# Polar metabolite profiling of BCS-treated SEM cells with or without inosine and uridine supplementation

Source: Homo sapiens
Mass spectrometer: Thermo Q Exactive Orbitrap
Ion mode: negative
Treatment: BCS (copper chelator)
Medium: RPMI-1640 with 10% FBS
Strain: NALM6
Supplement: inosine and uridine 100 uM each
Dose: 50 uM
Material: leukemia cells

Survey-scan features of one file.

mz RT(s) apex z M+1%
78.959 587 1.3e6 - -
274.025 587 1.3e6 - -
155.000 587 9.5e5 - -
362.005 587 5.1e5 - -
125.026 587 3.4e5 - -
369.031 587 2.9e5 - -
509.059 587 2.6e5 - -
476.047 587 2.4e5 - -
131.017 587 2.3e5 - -
362.025 587 2.1e5 - -
238.979 587 2.0e5 - -
215.033 587 2.0e5 - -
491.048 587 1.9e5 - -
393.038 587 1.3e5 - -
479.048 587 1.3e5 - -
366.998 587 1.3e5 - -
161.047 588 1.8e6 1 9
317.032 588 1.3e6 1 14
71.014 588 1.0e6 - -
273.073 588 3.4e5 - -
293.051 588 3.1e5 - -
316.036 588 3.0e5 - -
304.036 588 2.4e5 - -
201.039 588 2.2e5 - -
299.015 588 1.3e5 - -
221.067 588 1.1e5 - -
193.008 588 9.5e4 - -
305.032 590 9.0e5 1 14
564.963 590 5.3e5 - -
347.002 590 3.2e5 - -
308.992 590 2.7e5 - -
511.074 590 2.6e5 - -
315.017 590 2.5e5 - -
279.072 590 2.1e5 - -
465.069 590 2.1e5 - -
96.977 590 1.7e5 - -
580.956 590 1.4e5 - -
321.064 590 1.1e5 - -
352.982 590 1.0e5 - -
361.022 591 1.8e6 - -
